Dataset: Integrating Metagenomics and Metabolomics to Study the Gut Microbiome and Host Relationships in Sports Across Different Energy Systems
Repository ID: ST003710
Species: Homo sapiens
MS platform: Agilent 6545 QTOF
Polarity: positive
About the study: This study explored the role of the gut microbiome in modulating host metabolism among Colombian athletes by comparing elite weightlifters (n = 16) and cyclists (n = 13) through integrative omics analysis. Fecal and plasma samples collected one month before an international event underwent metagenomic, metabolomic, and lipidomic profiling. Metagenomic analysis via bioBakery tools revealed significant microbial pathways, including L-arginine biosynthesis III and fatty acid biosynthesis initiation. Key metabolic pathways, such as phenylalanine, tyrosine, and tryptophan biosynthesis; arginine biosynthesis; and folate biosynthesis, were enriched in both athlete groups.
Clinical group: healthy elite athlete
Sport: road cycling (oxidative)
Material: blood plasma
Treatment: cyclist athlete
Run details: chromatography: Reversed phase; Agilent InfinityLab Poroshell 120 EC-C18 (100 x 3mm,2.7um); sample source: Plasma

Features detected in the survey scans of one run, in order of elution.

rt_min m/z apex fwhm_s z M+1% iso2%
17.20 823.607 2.1e3 11 - - -
17.20 792.668 2.1e3 12 - - -
17.20 543.431 1.8e3 15 - - -
17.20 740.677 1.4e3 8 - - -
17.22 221.085 3.3e3 19 - - -
17.22 885.512 2.0e3 54 - - -
17.22 107.086 2.0e3 8 - - -
17.22 755.540 1.8e3 7 - - -
17.22 129.018 1.7e3 11 - - -
17.23 537.537 6.4e3 25 1 50 -
17.23 992.752 4.5e3 78 - - -
17.23 723.544 2.2e3 8 - - -
17.23 559.519 2.2e3 10 - - -
17.23 863.790 1.8e3 10 - - -
17.23 816.702 1.7e3 15 - - -
17.25 299.351 7.3e3 43 - - -
17.25 559.472 6.8e3 14 - - -
17.25 887.530 2.7e3 68 - - -
17.25 878.480 2.6e3 54 - - -
17.25 135.117 2.1e3 16 - - -
17.25 754.571 2.0e3 22 - - -
17.27 774.630 2.7e3 25 - - -
17.27 890.499 2.4e3 76 - - -
17.27 1072.308 2.2e3 60 1 96 -
17.27 934.518 1.8e3 14 - - -
17.28 883.640 3.0e3 81 - - -
17.28 445.369 3.0e3 15 - - -
17.28 898.462 2.7e3 88 - - -
17.28 970.740 2.5e3 62 1 77 -
17.30 993.755 3.6e3 76 - - -
17.30 819.226 3.2e3 43 - - -
17.30 773.653 2.6e3 5 - - -
17.30 573.450 2.6e3 80 - - -
17.30 867.503 2.4e3 16 - - -
17.30 533.451 2.1e3 15 - - -
17.31 429.374 3.8e3 27 - - -
17.31 758.222 3.8e3 54 - - -
17.31 228.269 3.6e3 89 - - -
17.31 754.656 3.5e3 63 - - -
17.31 876.801 3.2e3 46 - - -
17.31 820.224 3.0e3 50 - - -
17.31 1074.306 2.7e3 64 - - -
17.31 875.791 2.0e3 25 - - -
17.31 927.668 2.0e3 6 - - -
17.31 95.086 2.0e3 8 - - -
17.31 563.501 1.9e3 15 - - -
17.31 925.486 1.8e3 27 - - -
17.33 563.468 8.1e3 23 1 44 -
17.33 859.499 4.8e3 91 - - -
17.33 897.455 3.4e3 79 - - -
17.33 868.514 2.9e3 99 1 62 -
17.33 699.597 2.9e3 63 - - -
17.33 902.464 2.1e3 11 - - -
17.33 297.242 2.0e3 19 - - -
17.33 503.108 1.6e3 8 - - -
17.35 121.040 8.0e3 5 - - -
17.35 279.160 7.2e3 5 - - -
17.35 93.034 7.2e3 4 - - -
17.35 798.614 5.1e3 8 - - -
17.35 993.256 4.7e3 63 - - -
17.35 600.468 2.6e3 59 - - -
17.35 372.102 2.1e3 8 - - -
17.35 809.741 1.9e3 17 - - -
17.36 925.272 3.4e3 15 - - -
17.36 901.805 2.2e3 19 - - -
17.36 571.431 1.9e3 17 - - -
17.38 516.424 6.5e3 13 1 36 -
17.38 435.347 5.6e3 7 - - -
17.38 405.373 4.3e3 11 - - -
17.38 549.412 3.1e3 5 - - -
17.38 854.656 2.8e3 32 - - -
17.38 184.087 2.5e3 16 - - -
17.38 912.657 2.4e3 21 1 74 -
17.38 129.018 2.0e3 12 - - -
17.38 556.442 1.8e3 15 - - -
17.40 601.480 4.1e3 22 - - -
17.40 850.785 4.0e3 55 - - -
17.40 561.488 3.9e3 30 - - -
17.40 577.515 3.4e3 10 - - -
17.40 866.502 3.0e3 48 - - -
17.40 854.623 2.9e3 36 - - -
17.40 824.768 2.4e3 47 - - -
17.40 851.499 2.2e3 21 - - -
17.40 1075.303 2.1e3 23 - - -
17.41 393.298 8.3e3 4 - - -
17.41 101.060 7.8e3 6 - - -
17.41 371.317 6.2e3 7 - - -
17.41 111.044 5.5e3 5 - - -
17.41 924.272 3.8e3 17 - - -
17.41 926.270 3.4e3 14 1 60 -
17.41 778.575 3.1e3 9 - - -
17.41 393.321 2.6e3 17 - - -
17.41 753.582 2.1e3 12 - - -
17.41 922.770 2.0e3 28 - - -
17.41 1056.295 1.9e3 18 - - -
17.43 764.558 5.0e3 12 - - -
17.43 818.225 4.2e3 58 - - -
17.43 279.094 3.4e3 88 - - -
17.43 355.285 2.8e3 12 - - -
17.43 862.787 2.7e3 59 1 73 -
17.43 977.499 2.3e3 31 - - -
17.43 814.575 2.2e3 11 - - -
17.43 584.477 2.0e3 18 - - -
17.43 891.501 2.0e3 16 - - -
17.43 890.807 1.9e3 32 - - -
17.43 902.812 1.8e3 6 - - -
17.43 719.577 1.7e3 20 - - -
17.43 598.453 1.7e3 9 - - -
17.43 327.253 1.6e3 8 - - -
17.45 601.528 6.3e3 9 1 40 -
17.45 664.624 2.6e3 15 - - -
17.45 922.472 2.5e3 40 - - -
17.45 802.571 2.0e3 6 - - -
17.45 859.606 1.9e3 12 - - -
17.45 928.478 1.9e3 16 - - -
17.45 892.799 1.7e3 18 - - -
17.46 907.497 5.4e3 40 - - -
17.46 630.480 4.0e3 156 - - -
17.46 629.379 3.8e3 12 - - -
17.46 589.445 2.7e3 23 - - -
17.46 888.485 2.5e3 39 - - -
17.46 824.615 2.5e3 39 - - -
17.46 580.503 2.0e3 16 - - -
17.46 828.609 1.8e3 5 - - -
17.46 1054.297 1.8e3 27 - - -
17.46 823.514 1.7e3 7 - - -
17.48 948.468 7.0e3 42 - - -
17.48 567.417 5.7e3 16 - - -
17.48 305.304 5.4e3 103 - - -
17.48 1015.268 3.7e3 58 2 65 -
17.48 849.774 3.4e3 38 - - -
17.48 545.419 3.3e3 21 - - -
17.48 924.482 2.8e3 55 - - -
17.48 823.759 2.3e3 41 - - -
17.48 842.621 1.9e3 6 - - -
17.48 877.805 1.7e3 27 1 87 -
17.50 888.803 8.0e3 43 1 56 -
17.50 532.440 4.5e3 17 - - -
17.50 900.802 3.0e3 53 - - -
17.50 538.400 2.1e3 14 - - -
17.50 821.224 2.0e3 23 - - -
17.50 446.121 2.0e3 33 - - -
17.50 1055.299 1.9e3 30 - - -
17.50 898.985 1.8e3 13 - - -
17.50 804.708 1.7e3 31 - - -
17.51 177.165 2.8e3 4 - - -
17.51 740.640 2.7e3 71 - - -
17.51 755.660 2.4e3 19 - - -
17.53 135.117 8.5e3 6 - - -
17.53 111.117 8.4e3 4 - - -
17.53 149.133 8.3e3 4 - - -
17.53 431.352 8.3e3 10 1 41 -
17.53 1000.790 7.9e3 6 1 80 -
17.53 123.117 6.9e3 5 - - -
17.53 121.101 6.9e3 7 - - -
17.53 55.055 6.4e3 7 - - -
17.53 97.065 5.7e3 4 - - -
17.53 139.112 5.6e3 5 - - -
17.53 685.437 5.5e3 6 1 55 -
17.53 83.086 5.0e3 5 - - -
17.53 163.148 4.8e3 5 - - -
17.53 125.096 4.3e3 5 - - -
17.53 327.382 3.9e3 93 - - -
17.53 81.070 3.8e3 7 - - -
17.53 71.086 3.7e3 6 - - -
17.53 441.298 2.7e3 7 - - -
17.53 191.180 2.6e3 4 - - -
17.53 778.693 2.2e3 42 - - -
17.53 383.330 1.7e3 8 - - -
17.53 431.392 1.7e3 9 - - -
17.55 360.325 6.6e3 5 - - -
17.55 95.086 5.9e3 5 - - -
17.55 57.070 5.6e3 5 - - -
17.55 111.080 5.3e3 5 - - -
17.55 107.086 5.2e3 7 - - -
17.55 447.346 3.7e3 11 - - -
17.55 599.465 3.6e3 16 - - -
17.55 212.237 2.9e3 14 - - -
17.55 453.336 2.3e3 4 - - -
17.55 219.212 2.2e3 4 - - -
17.55 656.582 1.7e3 6 - - -
17.56 515.415 5.7e3 17 - - -
17.56 848.772 5.1e3 35 - - -
17.56 656.513 3.2e3 8 - - -
17.56 679.432 2.9e3 15 - - -
17.56 913.325 2.5e3 49 - - -
17.56 851.790 1.9e3 32 - - -
17.58 537.396 6.6e3 14 - - -
17.58 682.635 4.9e3 20 - - -
17.58 674.509 3.2e3 9 - - -
17.58 765.542 2.9e3 16 - - -
17.58 429.089 2.5e3 29 - - -
17.58 551.468 2.1e3 11 - - -
17.58 893.758 1.9e3 11 - - -
17.58 923.771 1.8e3 24 - - -
17.60 756.634 3.6e3 7 - - -
17.60 822.755 3.1e3 75 - - -
17.60 398.343 3.0e3 10 - - -
17.60 765.528 2.6e3 9 - - -
17.60 675.541 2.6e3 28 - - -
